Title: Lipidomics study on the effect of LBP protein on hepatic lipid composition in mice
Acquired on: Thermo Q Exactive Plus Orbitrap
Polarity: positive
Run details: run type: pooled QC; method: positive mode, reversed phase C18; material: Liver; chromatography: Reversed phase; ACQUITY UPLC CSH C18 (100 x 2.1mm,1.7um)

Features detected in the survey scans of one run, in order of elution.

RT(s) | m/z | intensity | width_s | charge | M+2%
62 | 345.001 | 3.9e5 | 8 | - | -
62 | 228.953 | 3.8e5 | 11 | - | -
64 | 219.175 | 6.1e5 | 16 | - | -
64 | 368.221 | 5.7e5 | 10 | 1 | -
64 | 366.205 | 5.5e5 | 8 | - | -
64 | 368.232 | 4.7e5 | 9 | - | -
64 | 333.168 | 3.9e5 | 8 | - | -
65 | 409.163 | 5.3e6 | 8 | 1 | 5
65 | 509.230 | 2.2e6 | 7 | 1 | -
65 | 214.181 | 4.9e5 | 9 | - | -
65 | 449.069 | 4.4e5 | 10 | - | -
65 | 250.179 | 4.1e5 | 6 | - | -
65 | 407.184 | 3.8e5 | 8 | - | -
65 | 446.230 | 3.8e5 | 8 | - | -
65 | 441.132 | 3.7e5 | 10 | - | -
66 | 811.312 | 5.0e6 | 8 | 1 | 21
66 | 369.171 | 1.6e6 | 10 | 1 | -
66 | 266.152 | 1.4e6 | 10 | - | -
66 | 446.255 | 1.0e6 | 12 | 1 | -
66 | 430.224 | 8.2e5 | 8 | - | -
66 | 226.181 | 7.6e5 | 13 | - | -
66 | 518.276 | 4.0e5 | 10 | - | -
66 | 244.192 | 3.7e5 | 10 | - | -
67 | 246.244 | 4.9e6 | 10 | 1 | -
67 | 474.287 | 4.4e6 | 10 | 1 | -
67 | 267.123 | 4.3e6 | 11 | 1 | -
67 | 431.219 | 2.5e6 | 11 | - | -
67 | 471.086 | 5.0e5 | 7 | - | -
67 | 274.874 | 4.6e5 | 12 | - | -
68 | 488.302 | 3.6e6 | 11 | 1 | -
68 | 228.197 | 2.0e6 | 10 | 1 | -
68 | 281.103 | 1.3e6 | 9 | - | -
68 | 352.226 | 1.3e6 | 17 | - | -
68 | 350.210 | 1.3e6 | 12 | - | -
68 | 326.210 | 7.8e5 | 8 | - | -
68 | 436.318 | 5.9e5 | 6 | - | -
68 | 445.235 | 4.2e5 | 7 | - | -
69 | 393.287 | 4.8e6 | 11 | 1 | -
69 | 839.343 | 4.6e6 | 9 | 1 | 22
69 | 376.260 | 3.9e6 | 11 | 1 | -
69 | 537.261 | 6.9e5 | 8 | - | -
69 | 458.255 | 6.1e5 | 10 | - | -
69 | 295.119 | 6.0e5 | 11 | - | -
69 | 242.212 | 5.2e5 | 7 | - | -
71 | 477.381 | 1.0e7 | 10 | 1 | 4
71 | 502.318 | 5.6e6 | 10 | 1 | -
71 | 463.366 | 4.1e6 | 10 | 1 | -
71 | 516.334 | 4.1e6 | 10 | 1 | -
71 | 414.216 | 2.9e6 | 10 | - | -
71 | 281.139 | 2.9e6 | 10 | 1 | -
71 | 867.374 | 2.5e6 | 8 | 1 | 25
71 | 444.310 | 9.7e5 | 9 | - | -
71 | 421.318 | 7.5e5 | 9 | - | -
71 | 518.313 | 4.0e5 | 8 | - | -
71 | 449.350 | 4.0e5 | 8 | - | -
71 | 789.470 | 3.9e5 | 6 | - | -
72 | 459.250 | 2.2e6 | 11 | - | -
72 | 397.202 | 8.2e5 | 10 | - | -
72 | 283.191 | 4.5e5 | 15 | - | -
73 | 334.296 | 4.7e5 | 12 | - | -
74 | 437.195 | 3.5e6 | 12 | 1 | -
74 | 400.283 | 2.7e6 | 11 | 1 | -
74 | 384.310 | 2.2e6 | 12 | 1 | -
74 | 406.354 | 1.4e6 | 11 | - | -
74 | 256.264 | 1.3e6 | 15 | - | -
74 | 301.546 | 8.1e5 | 18 | - | -
74 | 341.286 | 4.4e5 | 13 | - | -
76 | 356.257 | 2.0e6 | 11 | 1 | -
76 | 428.336 | 3.8e5 | 11 | - | -
76 | 426.322 | 3.7e5 | 8 | - | -
77 | 354.241 | 8.5e5 | 12 | - | -
78 | 230.249 | 1.2e7 | 11 | 1 | -
78 | 340.283 | 2.0e6 | 15 | - | -
78 | 290.270 | 1.7e6 | 12 | 1 | -
78 | 332.199 | 6.7e5 | 13 | - | -
79 | 286.311 | 1.3e6 | 11 | 1 | -
79 | 316.286 | 1.1e6 | 12 | - | -
79 | 314.269 | 5.4e5 | 23 | - | -
81 | 334.215 | 3.3e6 | 20 | 1 | -
82 | 294.244 | 6.3e5 | 20 | - | -
83 | 272.259 | 3.9e6 | 10 | 1 | -
83 | 361.275 | 1.4e6 | 12 | 1 | -
83 | 621.306 | 1.3e6 | 12 | 1 | -
83 | 244.264 | 1.3e6 | 15 | - | -
83 | 254.249 | 9.0e5 | 12 | - | -
83 | 570.285 | 8.3e5 | 16 | 1 | -
83 | 580.282 | 7.3e5 | 9 | - | -
83 | 218.155 | 6.9e5 | 9 | - | -
83 | 270.244 | 4.5e5 | 25 | - | -
84 | 603.295 | 4.3e5 | 11 | - | -
84 | 643.288 | 4.2e5 | 9 | - | -
84 | 638.333 | 4.0e5 | 11 | 1 | -
87 | 336.231 | 4.1e6 | 14 | 1 | 8
87 | 304.286 | 7.0e5 | 13 | - | -
88 | 390.359 | 8.2e5 | 11 | - | -
88 | 500.279 | 7.5e5 | 12 | 1 | -
88 | 556.282 | 7.0e5 | 12 | 1 | -
90 | 346.333 | 4.0e6 | 9 | 1 | 3
90 | 280.264 | 2.6e6 | 18 | 1 | -
90 | 320.257 | 2.6e6 | 13 | 1 | -
90 | 546.285 | 9.2e5 | 16 | 1 | -
90 | 368.315 | 5.7e5 | 7 | - | -
90 | 620.439 | 4.6e5 | 11 | 1 | -
91 | 302.306 | 1.1e7 | 10 | 1 | 2
91 | 518.326 | 3.5e6 | 13 | 1 | 7
91 | 318.241 | 1.5e6 | 17 | 1 | -
91 | 576.412 | 1.1e6 | 10 | 1 | -
91 | 492.311 | 3.8e5 | 12 | - | -
92 | 532.387 | 2.1e6 | 10 | 1 | -
92 | 652.295 | 6.0e5 | 10 | 1 | -
92 | 658.312 | 5.6e5 | 10 | 1 | -
92 | 540.308 | 4.9e5 | 10 | 1 | -
92 | 493.315 | 3.7e5 | 11 | - | -
94 | 590.324 | 1.0e7 | 12 | 1 | 7
94 | 296.259 | 4.3e6 | 14 | 1 | -
94 | 279.160 | 1.2e6 | 13 | 1 | -
94 | 509.289 | 5.9e5 | 10 | 1 | -
94 | 261.222 | 5.3e5 | 12 | - | -
94 | 516.392 | 4.2e5 | 10 | - | -
95 | 488.360 | 3.2e6 | 12 | 1 | -
95 | 278.249 | 2.2e6 | 13 | 1 | -
95 | 468.310 | 2.0e6 | 12 | 1 | -
95 | 341.317 | 1.1e6 | 13 | 1 | -
95 | 385.275 | 7.1e5 | 13 | 1 | -
95 | 472.365 | 5.8e5 | 13 | 1 | -
95 | 465.263 | 4.7e5 | 9 | - | -
95 | 449.289 | 4.1e5 | 13 | - | -
96 | 444.333 | 4.3e6 | 10 | 1 | 4
96 | 1133.659 | 8.5e5 | 9 | 1 | -
96 | 634.313 | 7.0e5 | 11 | 1 | -
96 | 564.250 | 6.2e5 | 10 | 1 | -
98 | 1109.659 | 1.9e6 | 9 | 1 | 34
98 | 628.295 | 5.2e5 | 11 | 1 | -
98 | 1125.633 | 5.0e5 | 8 | - | -
99 | 516.308 | 3.5e6 | 10 | 1 | -
99 | 400.307 | 3.4e6 | 10 | 1 | -
99 | 532.282 | 2.4e6 | 10 | 1 | 8
99 | 548.277 | 2.3e6 | 13 | 1 | -
99 | 383.280 | 8.4e5 | 10 | - | -
99 | 1069.629 | 6.5e5 | 10 | 1 | -
99 | 301.543 | 3.7e5 | 19 | - | -
100 | 1085.659 | 2.0e6 | 9 | 1 | -
100 | 1063.676 | 1.3e6 | 8 | 1 | 23
100 | 1045.629 | 9.1e5 | 8 | 1 | -
100 | 554.291 | 6.3e5 | 10 | - | -
100 | 428.338 | 5.7e5 | 10 | 1 | -
100 | 1027.582 | 5.4e5 | 8 | 1 | -
100 | 570.259 | 5.2e5 | 12 | - | -
100 | 384.312 | 5.2e5 | 10 | - | -
100 | 1067.612 | 4.6e5 | 10 | 1 | -
101 | 316.322 | 5.4e6 | 15 | 1 | -
101 | 524.277 | 3.6e6 | 13 | 1 | -
101 | 356.280 | 2.2e6 | 9 | 1 | -
101 | 361.275 | 1.8e6 | 12 | 1 | -
101 | 448.344 | 1.7e6 | 13 | 1 | -
101 | 540.251 | 7.5e5 | 9 | - | -
101 | 1039.676 | 7.4e5 | 9 | 1 | -
101 | 555.295 | 5.6e5 | 13 | - | -
101 | 1101.633 | 5.4e5 | 8 | 1 | -
101 | 573.305 | 4.7e5 | 10 | - | -
101 | 1043.612 | 4.4e5 | 8 | 1 | -
101 | 291.648 | 3.8e5 | 11 | - | -
102 | 452.279 | 2.5e6 | 12 | 1 | -
102 | 1061.659 | 1.4e6 | 8 | 1 | -
102 | 610.312 | 7.9e5 | 17 | 1 | -
102 | 1021.629 | 7.2e5 | 8 | 1 | -
102 | 546.259 | 6.7e5 | 13 | 1 | -
102 | 604.295 | 6.3e5 | 16 | - | -
102 | 1003.583 | 6.1e5 | 6 | 1 | -
102 | 337.275 | 5.4e5 | 13 | - | -
104 | 424.344 | 1.1e6 | 10 | 1 | -
104 | 530.290 | 7.7e5 | 11 | 1 | -
105 | 432.240 | 4.7e6 | 5 | 1 | -
105 | 387.182 | 3.8e6 | 5 | - | -
105 | 460.271 | 2.4e6 | 5 | 1 | -
105 | 230.249 | 1.9e6 | 5 | - | -
105 | 425.138 | 8.7e5 | 5 | - | -
106 | 478.295 | 8.0e6 | 13 | 1 | 4
106 | 298.275 | 1.9e6 | 17 | 1 | -
106 | 343.333 | 1.0e6 | 13 | 1 | -
106 | 876.804 | 5.2e5 | 4 | - | -
106 | 272.296 | 4.5e5 | 18 | - | -
106 | 852.804 | 4.2e5 | 7 | - | -
108 | 570.358 | 3.0e6 | 13 | 1 | -
108 | 482.326 | 2.0e6 | 11 | 1 | -
108 | 592.340 | 5.5e5 | 12 | 1 | -
108 | 339.291 | 5.2e5 | 14 | - | -
109 | 584.314 | 1.7e6 | 8 | 1 | -
109 | 500.277 | 8.0e5 | 14 | 1 | -
113 | 508.342 | 1.2e6 | 16 | 1 | 5
113 | 288.923 | 3.9e5 | 15 | - | -
114 | 300.291 | 3.5e6 | 12 | 1 | -
114 | 282.280 | 3.5e6 | 12 | 1 | -
114 | 418.391 | 4.6e5 | 9 | 1 | -
116 | 374.364 | 2.1e6 | 9 | 1 | -
116 | 504.310 | 1.3e6 | 12 | 1 | -
116 | 528.311 | 8.5e5 | 17 | 1 | -
116 | 396.346 | 4.3e5 | 5 | - | -
118 | 330.338 | 6.1e6 | 9 | 1 | -
120 | 400.343 | 1.2e6 | 12 | 1 | -
121 | 610.374 | 7.8e5 | 10 | - | -
121 | 556.444 | 3.9e5 | 11 | - | -
121 | 600.471 | 3.7e5 | 11 | - | -
121 | 342.374 | 3.7e5 | 12 | - | -
122 | 586.312 | 2.4e6 | 13 | 1 | -
122 | 580.295 | 2.2e6 | 14 | - | -
122 | 762.982 | 1.2e6 | 9 | 2 | -
122 | 572.373 | 1.2e6 | 12 | 1 | -
122 | 1081.646 | 1.0e6 | 10 | 1 | -
122 | 301.544 | 6.7e5 | 12 | - | -
122 | 602.279 | 5.2e5 | 14 | - | -
122 | 648.283 | 4.8e5 | 13 | - | -
122 | 528.824 | 4.7e5 | 14 | - | -
122 | 616.292 | 4.1e5 | 16 | 1 | -
124 | 515.315 | 2.1e6 | 10 | 2 | -
124 | 1029.632 | 1.7e6 | 10 | 1 | -
124 | 765.991 | 1.5e6 | 9 | 2 | -
124 | 1508.990 | 8.0e5 | 6 | 1 | 30
124 | 663.247 | 4.8e5 | 10 | - | -
124 | 830.970 | 4.7e5 | 6 | - | -
124 | 1010.651 | 4.5e5 | 6 | 2 | -
124 | 526.807 | 4.1e5 | 10 | - | -
124 | 1111.624 | 4.1e5 | 5 | - | -
124 | 609.311 | 4.0e5 | 10 | - | -
124 | 1044.646 | 4.0e5 | 8 | 2 | -
124 | 555.391 | 4.0e5 | 16 | - | -
124 | 1037.656 | 3.8e5 | 10 | - | -
125 | 302.306 | 1.2e6 | 14 | 1 | -
125 | 496.543 | 1.1e6 | 10 | - | -
125 | 580.363 | 1.0e6 | 26 | - | -
125 | 1014.159 | 1.0e6 | 6 | - | -
125 | 1002.662 | 7.9e5 | 8 | 2 | -
125 | 595.258 | 7.8e5 | 8 | - | -
125 | 523.302 | 6.8e5 | 8 | 2 | -
125 | 479.333 | 6.3e5 | 8 | - | -
125 | 533.790 | 5.9e5 | 8 | - | -
125 | 775.990 | 5.1e5 | 8 | - | -
125 | 522.798 | 4.8e5 | 9 | - | -
125 | 796.976 | 4.5e5 | 6 | 2 | -
125 | 654.299 | 4.2e5 | 9 | - | -
125 | 1026.666 | 4.0e5 | 9 | 1 | -
125 | 758.225 | 3.7e5 | 17 | - | -
126 | 356.353 | 3.0e6 | 13 | 1 | -
126 | 426.359 | 2.0e6 | 12 | 1 | -
126 | 650.442 | 1.8e6 | 12 | 1 | -
126 | 531.275 | 9.6e5 | 12 | 1 | -
126 | 548.302 | 6.8e5 | 9 | 1 | -
126 | 581.298 | 5.8e5 | 13 | - | -
126 | 1016.171 | 4.4e5 | 8 | - | -
126 | 716.270 | 3.8e5 | 16 | - | -
126 | 512.417 | 3.7e5 | 18 | - | -
127 | 1017.692 | 4.4e6 | 10 | 1 | 21
127 | 594.379 | 1.8e6 | 17 | 1 | -
127 | 550.449 | 1.4e6 | 12 | 1 | -
127 | 599.441 | 1.1e6 | 12 | 1 | -
127 | 478.330 | 9.7e5 | 12 | - | -
127 | 278.249 | 8.7e5 | 17 | - | -
127 | 400.379 | 8.6e5 | 13 | 1 | -
127 | 596.267 | 6.0e5 | 14 | - | -
127 | 228.233 | 5.6e5 | 10 | - | -
127 | 778.998 | 5.4e5 | 12 | 2 | -
127 | 538.310 | 5.3e5 | 10 | - | -
127 | 530.326 | 5.0e5 | 13 | 1 | -
127 | 1055.647 | 4.5e5 | 13 | 1 | -
127 | 620.395 | 4.5e5 | 20 | - | -
127 | 674.442 | 4.4e5 | 14 | - | -
129 | 1039.674 | 4.8e6 | 13 | 1 | 25
129 | 949.629 | 2.0e6 | 8 | 1 | 20
129 | 971.611 | 1.4e6 | 8 | 1 | -
129 | 301.549 | 8.8e5 | 14 | - | -
129 | 528.323 | 6.0e5 | 8 | - | -
129 | 1043.708 | 5.4e5 | 9 | - | -
129 | 468.392 | 4.4e5 | 17 | - | -
129 | 581.366 | 3.9e5 | 25 | - | -
129 | 424.364 | 3.8e5 | 12 | - | -
129 | 908.585 | 3.7e5 | 8 | - | -
130 | 436.284 | 8.3e5 | 9 | 1 | -
130 | 1065.690 | 6.7e5 | 13 | 1 | -
130 | 993.591 | 5.1e5 | 8 | 1 | -
130 | 612.327 | 5.0e5 | 20 | - | -
130 | 494.293 | 4.6e5 | 8 | - | -
130 | 606.310 | 4.3e5 | 21 | - | -
131 | 476.277 | 3.8e6 | 12 | 1 | -
131 | 975.645 | 8.5e5 | 11 | 1 | -
131 | 538.247 | 5.6e5 | 11 | 1 | -
133 | 560.313 | 2.9e6 | 13 | 1 | 11
133 | 498.259 | 8.4e5 | 12 | - | -
133 | 242.285 | 6.3e5 | 12 | 1 | -
133 | 997.627 | 5.3e5 | 13 | 1 | -
133 | 560.230 | 4.9e5 | 11 | - | -
135 | 933.598 | 7.6e5 | 8 | 1 | -
135 | 336.327 | 3.9e5 | 12 | 1 | -
137 | 583.327 | 4.3e6 | 12 | 1 | 8
137 | 341.306 | 9.2e5 | 16 | - | -
137 | 376.320 | 4.0e5 | 11 | - | -
138 | 601.337 | 4.7e6 | 11 | 1 | 6
138 | 502.293 | 3.5e6 | 13 | 1 | -
138 | 548.373 | 2.1e6 | 20 | 1 | -
138 | 254.249 | 1.9e6 | 13 | 1 | -
138 | 623.320 | 1.2e6 | 12 | 1 | 8
138 | 352.322 | 1.0e6 | 14 | 1 | -
138 | 368.354 | 9.3e5 | 12 | 1 | -
138 | 654.335 | 7.8e5 | 11 | 1 | -
138 | 682.367 | 5.5e5 | 11 | 1 | -
138 | 374.304 | 5.1e5 | 12 | 1 | -
138 | 959.614 | 4.7e5 | 8 | 1 | -
138 | 286.311 | 4.3e5 | 12 | - | -
138 | 570.460 | 4.1e5 | 12 | 1 | -
139 | 524.275 | 9.2e5 | 13 | 1 | -
139 | 526.434 | 4.9e5 | 15 | 1 | -
139 | 586.245 | 4.2e5 | 12 | 1 | -
141 | 654.437 | 3.9e5 | 11 | 1 | -
142 | 666.437 | 1.3e6 | 12 | 1 | -
144 | 526.316 | 7.3e5 | 19 | 1 | -
144 | 482.407 | 5.9e5 | 12 | 1 | -
145 | 510.358 | 5.5e6 | 13 | 1 | 5
145 | 482.363 | 1.4e6 | 12 | 1 | -
145 | 532.340 | 4.9e5 | 18 | 1 | -
146 | 674.467 | 7.6e5 | 13 | 1 | 9
146 | 679.422 | 6.7e5 | 12 | 1 | 12
148 | 695.396 | 4.1e5 | 13 | 1 | -
148 | 506.327 | 4.0e5 | 15 | 1 | -
149 | 438.300 | 8.2e5 | 12 | 1 | -
153 | 508.379 | 1.0e6 | 12 | 1 | -
154 | 263.238 | 4.0e6 | 19 | 1 | 2
154 | 559.522 | 2.4e6 | 15 | 1 | 8
154 | 468.311 | 1.4e6 | 11 | 1 | 4
154 | 302.247 | 8.9e5 | 16 | 1 | -
154 | 245.228 | 8.4e5 | 19 | 1 | -
156 | 534.454 | 1.5e6 | 11 | 1 | 7
156 | 364.217 | 1.5e6 | 18 | 1 | -
160 | 650.443 | 4.6e6 | 18 | 1 | 8
161 | 402.396 | 4.9e5 | 12 | 1 | -
164 | 288.923 | 6.4e5 | 31 | - | -
165 | 312.364 | 5.6e5 | 12 | 1 | -
167 | 358.369 | 3.3e6 | 12 | 1 | 3
167 | 300.291 | 1.1e6 | 11 | 1 | -
169 | 676.458 | 5.5e5 | 22 | 1 | -
171 | 428.375 | 6.8e5 | 12 | 1 | -
171 | 638.406 | 4.3e5 | 12 | 1 | -
172 | 286.230 | 8.4e5 | 5 | - | -
172 | 623.291 | 6.5e5 | 7 | - | -
172 | 691.278 | 6.2e5 | 7 | 1 | -
172 | 608.394 | 3.7e5 | 16 | 1 | -
174 | 562.329 | 5.3e6 | 12 | 1 | 8
174 | 676.314 | 5.5e5 | 12 | 1 | -
174 | 624.298 | 5.2e5 | 10 | - | -
174 | 506.362 | 4.2e5 | 14 | 1 | -
174 | 682.331 | 3.9e5 | 14 | 1 | -
175 | 1069.722 | 4.6e6 | 7 | 1 | 21
175 | 614.344 | 2.1e6 | 12 | 1 | -
175 | 608.327 | 1.9e6 | 12 | 1 | 9
175 | 543.346 | 1.2e6 | 10 | 2 | -
175 | 808.038 | 6.1e5 | 7 | 2 | -
175 | 554.338 | 4.8e5 | 7 | 2 | -
175 | 630.309 | 4.8e5 | 12 | 1 | -
175 | 744.301 | 4.4e5 | 11 | - | -
176 | 269.227 | 1.0e7 | 10 | 1 | 2
176 | 1047.740 | 2.7e6 | 8 | 1 | 21
176 | 524.153 | 4.0e5 | 12 | - | -
178 | 511.522 | 1.2e6 | 8 | - | -
178 | 622.411 | 9.6e5 | 27 | - | -
178 | 627.474 | 9.6e5 | 8 | 1 | -
178 | 297.291 | 7.4e5 | 14 | 1 | -
178 | 287.238 | 6.8e5 | 8 | - | -
178 | 524.447 | 4.4e5 | 12 | - | -
179 | 354.338 | 8.4e5 | 15 | 1 | -
179 | 371.103 | 5.7e5 | 12 | 1 | -
180 | 554.178 | 1.1e6 | 12 | 1 | 29
180 | 572.371 | 5.4e5 | 11 | 1 | -
180 | 376.320 | 4.5e5 | 14 | - | -
180 | 336.327 | 3.8e5 | 11 | - | -
182 | 550.389 | 4.2e6 | 14 | 1 | 6
182 | 435.184 | 7.4e5 | 11 | - | -
182 | 522.324 | 5.1e5 | 7 | 2 | -
183 | 1027.674 | 5.8e5 | 8 | 1 | -
183 | 285.222 | 4.1e5 | 16 | - | -
184 | 537.538 | 1.2e6 | 10 | 1 | -
184 | 1005.693 | 1.1e6 | 12 | 1 | 18
184 | 594.279 | 3.7e5 | 16 | - | -
186 | 566.279 | 1.0e6 | 12 | 1 | -
186 | 370.369 | 5.1e5 | 12 | 1 | -
186 | 1007.608 | 4.8e5 | 9 | 1 | -
186 | 623.415 | 4.0e5 | 19 | - | -
187 | 504.308 | 8.9e6 | 14 | 1 | 6
187 | 526.290 | 2.4e6 | 15 | 1 | -
187 | 341.306 | 1.3e6 | 15 | 1 | -
187 | 464.316 | 1.3e6 | 11 | 1 | -
187 | 985.627 | 1.1e6 | 9 | 1 | 17
187 | 588.261 | 9.5e5 | 15 | 1 | -
187 | 1444.962 | 6.3e5 | 8 | 1 | 28
187 | 501.300 | 4.9e5 | 10 | 2 | -
187 | 1001.593 | 4.4e5 | 12 | 1 | -
188 | 963.645 | 5.4e6 | 10 | 1 | 18
188 | 801.547 | 4.4e5 | 9 | 1 | -
188 | 520.283 | 4.3e5 | 14 | - | -
190 | 270.317 | 3.0e6 | 12 | 1 | -
190 | 247.243 | 1.4e6 | 19 | 1 | -
190 | 647.507 | 1.1e6 | 19 | 1 | 12
190 | 407.260 | 1.1e6 | 23 | - | -
